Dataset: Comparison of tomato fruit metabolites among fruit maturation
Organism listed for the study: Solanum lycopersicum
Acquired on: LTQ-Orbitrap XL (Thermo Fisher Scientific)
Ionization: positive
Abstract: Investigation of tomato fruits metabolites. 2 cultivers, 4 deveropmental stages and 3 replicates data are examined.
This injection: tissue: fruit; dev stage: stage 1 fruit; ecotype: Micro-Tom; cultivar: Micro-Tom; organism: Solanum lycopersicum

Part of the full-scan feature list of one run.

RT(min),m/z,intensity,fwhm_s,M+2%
22.39,976.511,1.2e5,11,16
22.39,781.329,1.1e5,16,-
22.39,695.292,4.2e4,12,-
22.39,199.201,3.2e4,9,-
22.42,634.343,3.0e4,11,-
22.45,416.352,1.3e5,13,-
22.45,740.458,3.8e4,13,-
22.48,576.389,2.5e5,9,-
22.48,460.272,1.6e5,8,-
22.48,435.128,6.7e4,12,-
22.48,1050.549,6.2e4,8,-
22.48,1032.538,6.2e4,8,-
22.48,534.291,6.0e4,13,-
22.48,1232.628,5.3e4,10,-
22.48,310.201,3.3e4,12,-
22.50,525.286,1.6e5,11,-
22.55,247.133,2.9e5,17,-
22.55,265.143,2.2e5,16,-
22.55,282.170,9.0e4,14,-
22.55,327.533,4.1e4,19,-
22.55,199.206,4.1e4,15,-
22.57,946.501,2.4e5,11,16
22.57,488.759,2.4e5,11,-
22.57,123.285,2.1e5,11,-
22.57,487.166,2.1e5,13,-
22.57,619.208,1.7e5,11,-
22.57,565.771,1.7e5,13,-
22.57,392.727,1.6e5,11,-
22.57,259.081,1.5e5,11,-
22.57,326.706,1.3e5,11,-
22.57,581.739,1.1e5,11,-
22.57,241.071,1.0e5,11,-
22.57,581.236,8.0e4,11,-
22.57,576.762,8.0e4,11,-
22.57,474.182,8.0e4,8,-
22.57,784.448,7.1e4,11,-
22.57,199.202,5.4e4,9,-
22.57,592.384,4.0e4,13,-
22.57,140.824,3.9e4,11,-
22.57,189.732,3.2e4,20,-
22.57,133.050,3.2e4,11,-
22.57,229.122,3.2e4,15,-
22.57,1109.056,3.1e4,8,-
22.57,563.812,3.0e4,12,-
22.59,596.757,1.1e5,9,-
22.59,115.039,1.0e5,11,-
22.59,573.758,1.0e5,15,-
22.59,123.396,4.6e4,11,-
22.59,289.092,4.0e4,16,-
22.61,576.301,7.7e4,15,-
22.63,582.241,5.2e4,12,-
22.63,382.838,3.9e4,11,-
22.63,288.253,3.5e4,19,-
22.63,473.740,3.1e4,9,-
22.70,100.055,1.1e5,10,-
22.70,459.264,8.8e4,10,-
22.70,414.337,4.4e4,10,-
22.70,595.403,3.9e4,12,-
22.70,284.128,3.2e4,12,-
22.72,898.480,1.6e5,11,-
22.72,534.291,9.3e4,11,-
22.72,1050.548,6.5e4,9,-
22.72,100.167,4.2e4,9,-
22.72,199.210,3.7e4,23,-
22.78,426.337,5.1e4,11,-
22.78,725.303,3.6e4,12,-
22.78,716.398,3.5e4,12,-
22.80,709.308,7.7e4,10,-
22.80,545.301,4.0e4,13,-
22.80,362.217,3.8e4,177,-
22.80,552.234,3.4e4,11,-
22.83,429.300,2.1e5,11,-
22.83,105.720,9.1e4,8,-
22.83,771.416,8.3e4,10,-
22.83,627.374,5.5e4,11,-
22.83,105.832,3.6e4,8,-
22.83,1004.391,3.1e4,8,-
22.86,789.427,1.7e5,10,-
22.86,447.310,9.2e4,11,-
22.86,1010.535,9.1e4,9,-
22.86,546.291,7.8e4,16,-
22.86,411.289,6.4e4,11,-
22.86,578.428,4.4e4,12,-
22.86,358.172,3.8e4,8,-
22.86,609.363,3.7e4,11,-
22.86,1005.398,3.4e4,10,-
22.86,526.312,3.1e4,8,-
22.89,436.754,2.6e5,11,-
22.89,1053.066,1.1e5,8,-
22.89,528.771,9.2e4,13,-
22.89,539.762,4.0e4,8,-
22.91,517.780,1.8e5,11,-
22.91,370.733,1.2e5,11,-
22.91,114.951,1.1e5,9,-
22.91,451.759,1.0e5,11,-
22.91,434.363,9.9e4,9,-
22.91,872.500,8.3e4,13,-
22.91,355.727,8.0e4,11,-
22.91,536.758,6.9e4,9,-
22.91,544.739,5.5e4,11,-
22.91,115.062,5.2e4,9,-
22.91,771.370,4.9e4,9,-
22.91,289.706,4.8e4,11,-
22.91,544.236,4.5e4,9,-
22.91,570.312,4.4e4,11,-
22.91,559.756,3.9e4,9,-
22.91,710.448,3.6e4,11,-
22.91,445.759,3.2e4,11,-
22.91,363.496,3.0e4,8,-
22.93,540.309,1.4e5,13,-
22.93,199.212,4.1e4,34,-
22.93,539.301,3.6e4,9,-
22.93,457.143,3.2e4,22,-
22.99,903.256,7.6e4,9,-
22.99,896.464,6.9e4,12,-
22.99,1078.543,3.5e4,11,-
23.01,740.458,2.1e5,17,10
23.04,732.209,3.4e4,10,-
23.09,695.292,1.0e5,19,-
23.09,538.218,8.5e4,21,-
23.09,723.262,3.2e4,11,-
23.12,677.282,4.4e4,23,-
23.15,238.071,6.8e4,246,-
23.15,235.175,3.1e4,61,-
23.18,802.276,6.2e4,12,-
23.18,659.271,5.3e4,14,-
23.18,909.302,4.4e4,11,-
23.18,327.514,3.5e4,14,-
23.18,448.290,3.2e4,14,-
23.21,564.302,3.1e4,11,-
23.24,474.358,3.0e5,11,-
23.24,1110.569,2.0e5,9,19
23.24,569.312,1.2e5,11,-
23.24,465.756,8.5e4,11,-
23.24,1092.559,7.7e4,11,-
23.24,546.783,6.0e4,11,-
23.24,296.106,5.7e4,16,-
23.24,557.774,5.6e4,9,-
23.27,813.245,5.7e4,9,-
23.27,199.208,4.2e4,8,-
23.30,951.313,6.9e4,9,-
23.30,693.276,4.6e4,13,-
23.30,442.754,3.8e4,13,-
23.30,714.318,3.6e4,9,-
23.30,540.947,3.5e4,27,-
23.30,523.780,3.3e4,13,-
23.30,1050.548,3.3e4,11,-
23.33,566.276,9.7e4,9,-
23.33,428.352,9.5e4,11,-
23.33,546.309,8.5e4,11,-
23.33,608.268,6.3e4,183,-
23.33,288.253,5.2e4,11,-
23.33,116.284,4.2e4,9,-
23.36,607.320,2.2e5,19,-
23.36,772.266,1.1e5,11,-
23.36,500.213,5.6e4,9,-
23.42,151.035,3.6e4,186,-
23.45,607.821,1.7e5,17,-
23.45,598.806,1.4e5,11,-
23.45,608.323,5.9e4,19,-
23.45,621.335,4.5e4,17,-
23.45,1196.606,3.3e4,11,-
23.49,442.280,7.0e4,13,-
23.52,1120.729,4.5e4,125,-
23.55,923.282,2.6e5,11,13
23.55,690.344,1.7e5,11,-
23.55,1362.654,9.7e4,11,29
23.55,889.479,7.7e4,11,-
23.55,672.825,7.5e4,11,-
23.55,906.506,6.8e4,11,-
23.55,709.416,4.7e4,8,-
23.55,871.469,4.6e4,11,-
23.55,681.831,4.2e4,13,-
23.55,727.426,3.6e4,11,-
23.58,378.043,4.1e4,40,-
23.61,847.229,2.3e5,11,13
23.64,235.176,4.4e4,28,-
23.64,288.181,3.3e4,168,-
23.70,431.315,5.6e4,11,-
23.77,530.259,1.1e5,11,-
23.77,638.281,1.1e5,11,-
23.77,622.817,8.6e4,15,-
23.77,1227.600,3.4e4,11,-
23.86,1030.522,5.0e4,11,-
23.86,1228.599,4.1e4,17,-
23.86,199.216,3.6e4,30,-
23.86,524.278,3.4e4,11,-
23.89,622.325,3.8e4,9,-
23.96,466.265,1.0e5,17,-
23.96,592.315,8.8e4,13,-
23.96,235.184,5.6e4,11,-
23.96,442.280,5.3e4,15,-
23.96,705.349,3.2e4,17,-
24.02,1360.639,2.6e5,10,-
24.02,689.336,2.1e5,11,-
24.02,904.490,2.0e5,11,9
24.02,575.358,8.0e4,11,-
24.02,742.437,6.0e4,13,-
24.02,413.305,5.8e4,10,-
24.02,614.328,5.5e4,11,-
24.02,869.453,4.7e4,10,-
24.02,1050.549,4.1e4,13,-
24.05,607.265,2.0e5,193,-
24.05,1119.726,1.3e5,178,-
24.05,611.287,1.2e5,448,-
24.12,1101.696,1.6e5,188,-
24.15,599.322,5.1e4,11,-
24.15,1103.703,4.1e4,118,-
24.18,891.495,3.3e5,11,14
24.18,682.838,3.0e5,11,-
24.18,1118.723,1.9e5,178,-
24.21,729.442,1.7e5,13,-
24.21,688.838,9.0e4,19,-
24.21,672.825,8.4e4,35,-
24.21,1366.676,5.6e4,12,-
24.21,1347.643,3.4e4,13,-
24.21,235.175,3.4e4,34,-
24.21,741.442,3.1e4,21,-
24.24,624.323,3.0e5,10,-
24.24,952.511,2.3e5,12,17
24.24,1230.612,2.1e5,10,-
24.24,903.495,7.0e4,19,-
24.24,594.400,6.2e4,25,-
24.24,534.291,5.6e4,14,-
24.24,151.097,4.9e4,177,-
24.24,908.524,4.7e4,8,-
24.24,593.368,4.5e4,10,-
24.28,388.175,1.5e5,14,-
24.28,1098.569,3.4e4,8,-
24.31,652.406,1.2e5,12,-
24.31,613.302,1.2e5,10,-
24.31,563.294,1.1e5,10,-
24.34,1030.522,1.4e5,14,-
24.34,574.374,1.3e5,12,-
24.34,1054.507,1.1e5,12,-
24.34,235.184,8.4e4,20,-
24.34,376.046,4.1e4,22,-
24.34,102.092,4.1e4,10,-
24.34,378.044,4.1e4,22,-
24.34,199.220,3.8e4,22,-
24.34,752.421,3.6e4,8,-
24.34,344.149,3.4e4,14,-
24.34,622.325,3.0e4,12,-
24.38,693.277,8.0e4,14,-
24.38,659.271,7.3e4,12,-
24.38,524.278,7.2e4,16,-
24.38,673.327,6.6e4,29,-
24.38,1327.617,6.1e4,27,-
24.38,709.308,5.7e4,12,-
24.41,744.453,2.8e5,12,11
24.41,871.469,2.7e5,20,-
24.41,577.374,1.3e5,12,-
24.41,709.416,1.1e5,12,-
24.41,1363.157,7.8e4,8,-
24.41,692.290,7.3e4,12,-
24.41,700.277,7.0e4,10,-
24.41,595.384,6.7e4,10,-
24.41,100.723,6.1e4,10,-
24.41,397.310,5.0e4,12,-
24.41,902.511,4.7e4,16,-
24.41,723.807,4.3e4,10,-
24.41,703.813,3.8e4,8,-
24.41,600.804,3.8e4,10,-
24.41,739.426,3.5e4,12,-
24.41,151.407,3.4e4,8,-
24.41,684.302,3.3e4,8,-
24.41,460.764,3.3e4,24,-
24.45,708.286,5.1e4,10,-
24.45,692.822,3.8e4,12,-
24.48,1197.590,5.3e4,21,-
24.48,1232.625,5.3e4,29,-
24.48,262.165,4.1e4,42,-
24.48,625.331,3.7e4,19,-
24.51,472.342,1.4e5,12,-
24.51,607.812,7.4e4,24,-
24.51,378.044,3.9e4,24,-
24.54,417.336,3.6e4,20,-
24.57,1365.672,1.6e5,22,-
24.60,1329.633,1.4e5,22,27
24.60,526.784,9.1e4,15,-
24.63,873.485,3.1e5,22,-
24.63,731.458,1.8e5,10,-
24.63,691.853,1.6e5,17,-
24.63,900.495,1.3e5,18,-
24.63,1102.700,1.0e5,129,-
24.63,692.355,6.7e4,16,-
24.63,720.344,4.5e4,15,-
24.63,588.389,4.2e4,7,-
24.63,1349.660,3.4e4,8,-
24.63,199.214,3.1e4,13,-
24.66,1044.537,4.5e4,7,-
24.66,531.286,4.3e4,6,-
24.68,114.838,2.2e5,4,-
24.68,711.432,9.1e4,20,-
24.70,570.302,2.1e5,13,-
24.70,923.868,9.5e4,7,-
24.70,923.617,8.8e4,12,-
24.70,1066.543,6.5e4,7,-
24.70,309.987,4.0e4,15,-
24.70,923.366,3.6e4,9,-
24.70,577.660,3.2e4,5,-
24.72,1122.569,9.8e4,12,-
24.72,525.241,5.7e4,10,-
24.72,1032.419,5.2e4,10,-
24.72,875.491,4.9e4,21,-
24.72,577.436,4.7e4,10,-
24.74,539.301,3.1e5,14,-
24.74,576.369,1.9e5,15,-
24.74,436.749,1.5e5,11,-
24.74,538.293,1.4e5,13,-
24.74,525.305,1.1e5,15,-
24.74,1032.591,1.0e5,11,-
24.74,525.267,1.0e5,11,-
24.74,1198.602,8.4e4,6,-
24.74,1033.494,6.7e4,14,-
24.74,576.315,4.9e4,10,-
24.74,577.672,4.5e4,11,-
24.74,189.731,4.1e4,10,-
24.74,437.251,3.2e4,10,-
24.76,708.432,1.5e5,13,18
24.76,144.098,1.0e5,13,-
24.76,258.135,7.4e4,13,-
24.76,551.754,6.6e4,7,-
24.76,362.824,6.5e4,11,-
24.76,577.411,5.8e4,19,-
24.76,577.362,4.8e4,6,-
24.76,189.743,4.7e4,13,-
24.76,700.245,4.5e4,9,-
24.76,258.386,4.3e4,11,-
24.76,144.348,3.7e4,10,-
24.76,577.998,3.6e4,9,-
24.78,354.720,2.5e5,14,-
24.78,114.950,2.3e5,11,-
24.78,543.731,1.6e5,14,-
24.78,288.698,1.5e5,13,-
24.78,538.754,1.2e5,11,-
24.78,558.749,1.2e5,13,-
24.78,357.500,1.1e5,7,-
24.78,131.322,6.1e4,13,-
24.78,199.217,5.4e4,24,-
24.78,528.751,4.8e4,13,-
24.78,550.760,4.5e4,13,-
24.78,907.287,4.4e4,10,-
24.78,277.092,4.2e4,9,-
24.78,577.783,4.0e4,9,-
24.78,694.370,3.7e4,7,-
24.78,131.447,3.1e4,9,-
24.81,543.228,1.4e5,10,-
24.81,525.772,7.5e4,14,-
24.81,271.081,6.5e4,10,-
24.81,223.060,6.2e4,9,-
24.81,577.573,5.9e4,10,-
24.81,538.795,5.5e4,11,-
24.81,577.649,4.5e4,7,-
24.81,577.515,4.2e4,10,-
24.81,577.705,4.0e4,13,-
24.81,457.140,3.8e4,7,-
24.83,576.443,6.5e4,11,-
24.83,1032.476,6.2e4,13,-
24.85,535.750,2.5e5,21,-
24.85,1033.591,4.7e4,10,-
24.89,1276.375,1.0e5,8,-
24.89,954.090,9.9e4,8,-
24.89,1091.749,9.0e4,15,-
24.89,1175.497,8.0e4,14,-
24.89,898.263,7.7e4,14,-
24.89,1277.710,6.1e4,11,-
24.89,1276.209,5.7e4,6,-
24.91,1017.897,2.2e5,9,-
24.91,1090.389,2.2e5,9,-
24.91,954.342,2.0e5,8,-
24.91,1090.532,1.9e5,10,-
24.91,1017.964,1.6e5,11,-
24.91,1174.188,1.6e5,14,-
24.91,1174.111,1.2e5,9,-
24.91,954.404,1.0e5,14,-
24.91,588.265,8.3e4,10,-
24.91,811.919,7.3e4,206,-
24.91,781.261,7.3e4,10,-
24.91,1095.395,5.1e4,8,-
24.91,1271.869,4.4e4,11,-
24.93,1017.696,2.1e5,13,-
24.93,954.029,2.0e5,9,-
24.93,1090.317,1.8e5,10,-
24.93,1090.175,1.8e5,5,-
24.93,1018.031,1.8e5,10,-
24.93,1090.603,1.5e5,8,-
24.93,1174.265,1.2e5,12,-
24.93,1091.820,1.2e5,13,-
24.93,1174.342,1.1e5,10,-
24.93,1174.418,1.1e5,5,-
24.93,1090.818,9.7e4,8,-
24.93,1275.042,9.7e4,8,-
24.93,1274.960,6.7e4,8,-
24.93,1273.457,6.5e4,8,-
24.93,1093.106,6.5e4,10,-
24.93,1020.167,5.7e4,9,-
24.93,1068.559,5.2e4,6,-
24.93,956.343,3.1e4,6,-
24.95,954.278,2.2e5,6,-
